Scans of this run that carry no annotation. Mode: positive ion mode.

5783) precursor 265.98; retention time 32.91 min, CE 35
249.09,999

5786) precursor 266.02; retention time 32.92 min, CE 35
249.13,999

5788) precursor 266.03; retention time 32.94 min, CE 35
249.05,999

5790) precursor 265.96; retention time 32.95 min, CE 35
258.27,20
249.00,999

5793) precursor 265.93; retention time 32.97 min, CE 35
258.15,17
249.12,999

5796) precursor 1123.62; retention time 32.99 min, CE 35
1107.73,56
1106.61,158
1105.57,245
1096.63,33
1095.57,37
1067.77,205
1066.61,672
1065.62,999
1062.80,11
1061.64,15
1038.77,19
1037.71,32
996.74,15
995.63,47
994.58,68
949.67,13
948.71,11
898.57,12
864.58,16
863.54,32

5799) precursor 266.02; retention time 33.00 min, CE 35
258.27,16
249.02,999

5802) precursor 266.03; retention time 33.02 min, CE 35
258.14,23
249.09,999

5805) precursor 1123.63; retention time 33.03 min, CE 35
1107.74,52
1106.64,137
1105.61,250
1096.61,20
1095.56,31
1067.63,190
1066.64,590
1065.62,999
1062.68,14
1061.82,15
1038.70,20
1037.75,40
996.66,12
995.61,54
994.57,94
948.51,11
898.36,15
864.51,11
863.41,30

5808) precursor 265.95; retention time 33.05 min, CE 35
258.14,10
249.15,999

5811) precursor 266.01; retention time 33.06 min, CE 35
249.08,999

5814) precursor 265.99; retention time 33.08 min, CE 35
249.06,999

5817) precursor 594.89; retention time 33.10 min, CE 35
449.13,50
432.99,999
287.19,264

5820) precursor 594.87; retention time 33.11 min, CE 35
449.01,41
433.02,999
287.16,280

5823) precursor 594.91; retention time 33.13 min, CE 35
449.03,39
433.86,18
432.99,999
287.15,244

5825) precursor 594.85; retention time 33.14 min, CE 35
449.18,39
432.98,999
287.19,275

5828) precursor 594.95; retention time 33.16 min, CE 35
449.11,58
433.88,17
432.97,999
287.13,256

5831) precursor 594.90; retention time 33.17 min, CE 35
449.04,53
433.82,12
432.97,999
287.08,272

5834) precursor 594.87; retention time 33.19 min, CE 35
449.01,54
433.02,999
287.12,258

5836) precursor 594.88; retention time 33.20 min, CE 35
449.09,54
432.99,999
287.13,265

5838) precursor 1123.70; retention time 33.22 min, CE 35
1107.73,63
1106.67,162
1105.64,250
1097.59,11
1096.61,25
1095.61,40
1067.71,199
1066.61,665
1065.63,999
1062.80,13
1061.72,15
1038.63,21
1037.60,35
996.59,13
995.59,45
994.56,82
948.59,15
899.43,15
898.48,19
864.55,18
863.48,29

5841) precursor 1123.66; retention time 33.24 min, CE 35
1107.67,47
1106.60,168
1105.63,238
1096.65,24
1095.62,33
1067.71,190
1066.64,576
1065.64,999
1061.64,21
1039.77,16
1038.59,29
1037.66,36
996.82,11
995.54,44
994.60,64
948.70,11
899.54,11
898.44,13
864.49,17
863.42,24

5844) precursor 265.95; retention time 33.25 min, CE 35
248.98,999

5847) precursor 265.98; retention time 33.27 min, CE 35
249.04,999

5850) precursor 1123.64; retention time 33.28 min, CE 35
1107.64,54
1106.65,159
1105.64,236
1096.61,22
1095.58,35
1067.63,212
1066.58,687
1065.61,999
1061.60,22
1038.55,34
1037.60,32
996.63,13
995.63,53
994.57,78
899.61,12
898.47,20
864.67,14
863.53,21

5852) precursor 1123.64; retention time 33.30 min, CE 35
1107.77,45
1106.64,135
1105.67,214
1096.75,27
1095.59,40
1067.62,156
1066.64,569
1065.64,999
1062.75,10
1061.71,19
1038.68,20
1037.66,42
996.58,14
995.61,45
994.55,75
949.60,15
948.61,26
899.46,11
898.54,15
864.48,11
863.36,24

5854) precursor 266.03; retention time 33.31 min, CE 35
249.08,999

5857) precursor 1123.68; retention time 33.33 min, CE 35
1107.72,55
1106.67,139
1105.61,218
1097.63,11
1096.63,14
1095.63,39
1067.65,180
1066.61,647
1065.61,999
1061.85,17
1039.66,12
1038.62,21
1037.66,35
996.73,17
995.53,39
994.63,78
948.82,19
898.52,13
881.50,11
864.50,15
863.48,23

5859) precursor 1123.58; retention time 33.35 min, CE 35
1107.65,47
1106.66,161
1105.66,241
1097.73,10
1096.61,17
1095.65,40
1067.66,206
1066.64,610
1065.64,999
1061.66,12
1039.67,14
1038.68,33
1037.60,29
996.78,17
995.65,48
994.57,82
948.55,17
898.64,22
864.45,17
863.48,24

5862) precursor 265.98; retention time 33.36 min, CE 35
249.06,999

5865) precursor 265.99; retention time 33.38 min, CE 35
249.06,999

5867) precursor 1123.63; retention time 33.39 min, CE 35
1107.74,41
1106.68,154
1105.67,217
1096.60,21
1095.69,39
1067.63,178
1066.65,613
1065.64,999
1062.76,12
1039.75,11
1038.53,20
1037.60,30
996.53,13
995.60,31
994.58,71
949.78,13
948.68,10
898.54,23
864.49,10
863.54,26

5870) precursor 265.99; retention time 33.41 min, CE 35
249.03,999

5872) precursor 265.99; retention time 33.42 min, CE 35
249.05,999

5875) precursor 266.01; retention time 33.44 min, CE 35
249.11,999

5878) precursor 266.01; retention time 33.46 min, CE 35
249.03,999

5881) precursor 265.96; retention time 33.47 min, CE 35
249.07,999

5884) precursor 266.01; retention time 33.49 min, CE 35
249.01,999

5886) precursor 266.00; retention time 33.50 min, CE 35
249.05,999

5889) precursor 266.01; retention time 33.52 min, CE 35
249.02,999

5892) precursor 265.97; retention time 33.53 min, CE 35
249.14,999

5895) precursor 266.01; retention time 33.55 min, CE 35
249.14,999

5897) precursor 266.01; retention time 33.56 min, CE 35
249.12,999

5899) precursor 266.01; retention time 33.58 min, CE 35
249.03,999

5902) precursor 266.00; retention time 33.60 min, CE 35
249.11,999

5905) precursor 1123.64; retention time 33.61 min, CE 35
1107.66,46
1106.68,144
1105.65,262
1096.69,24
1095.58,42
1067.60,203
1066.61,691
1065.64,999
1062.77,10
1061.68,14
1039.64,11
1038.65,22
1037.60,33
996.67,17
995.51,51
994.58,79
948.69,12
898.50,23
864.45,15
863.38,22

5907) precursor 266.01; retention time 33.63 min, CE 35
249.02,999

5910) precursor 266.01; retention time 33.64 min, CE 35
248.99,999

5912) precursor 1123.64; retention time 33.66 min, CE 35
1107.67,54
1106.62,170
1105.65,259
1096.58,23
1095.58,34
1067.62,208
1066.62,709
1065.57,999
1062.71,12
1039.67,10
1038.65,16
1037.63,45
996.62,15
995.57,38
994.62,80
994.01,12
948.54,13
898.61,22
863.53,36

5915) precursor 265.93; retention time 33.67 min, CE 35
249.01,999

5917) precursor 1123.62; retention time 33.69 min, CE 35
1107.71,64
1106.69,124
1105.67,232
1096.64,19
1095.60,40
1067.65,200
1066.63,569
1065.61,999
1061.60,14
1039.62,10
1038.73,21
1037.65,38
996.51,14
995.57,37
994.61,63
948.72,17
898.60,16
864.51,13
863.43,24

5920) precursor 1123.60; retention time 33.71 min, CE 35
1107.76,47
1106.65,140
1105.69,223
1096.68,21
1095.72,27
1067.59,183
1066.60,603
1065.66,999
1061.68,11
1038.55,18
1037.62,42
1021.73,13
996.72,12
995.57,35
994.61,75
948.54,12
899.73,12
898.55,15
863.36,25
767.56,12

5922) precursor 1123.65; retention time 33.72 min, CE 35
1107.69,50
1106.65,145
1105.67,225
1096.59,18
1095.58,33
1067.71,183
1066.62,562
1065.62,999
1062.74,12
1038.56,31
1037.59,31
996.65,11
995.54,51
994.57,62
911.67,10
899.65,12
898.65,14
864.53,12
863.41,28

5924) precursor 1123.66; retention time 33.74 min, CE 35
1107.73,40
1106.61,191
1105.61,223
1096.71,22
1095.72,25
1067.72,190
1066.60,641
1065.60,999
1061.75,13
1038.63,22
1037.66,26
1021.53,10
996.73,13
995.54,55
994.58,95
948.63,17
898.66,21
864.58,17
863.57,26

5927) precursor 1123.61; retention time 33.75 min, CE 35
1107.64,52
1106.63,129
1105.64,260
1096.63,22
1095.60,32
1067.63,184
1066.61,641
1065.60,999
1061.73,20
1038.68,25
1037.63,45
996.73,17
995.66,36
994.58,63
949.68,11
898.53,21
881.49,10
864.44,11
863.45,19

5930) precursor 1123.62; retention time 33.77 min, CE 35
1107.67,45
1106.68,152
1105.63,240
1096.65,23
1095.65,38
1067.69,200
1066.61,650
1065.56,999
1039.74,13
1038.69,22
1037.68,45
996.83,15
995.59,45
994.59,76
948.54,20
899.46,12
898.45,12
864.66,15
863.59,22

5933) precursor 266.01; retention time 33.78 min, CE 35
249.04,999

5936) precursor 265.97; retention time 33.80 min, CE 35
249.03,999

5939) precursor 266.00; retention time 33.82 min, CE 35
249.15,999

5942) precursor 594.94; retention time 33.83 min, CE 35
449.03,25
433.01,999
287.12,272

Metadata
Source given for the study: Lotus japonicus
Mass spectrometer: LTQ-FT (Thermo Fisher Scientific)
Run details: ecotype: B-129; tissue: stem; organism: Lotus japonicus
Study: Metabolic profiling of flavonoids in Lotus japonicus
Accession: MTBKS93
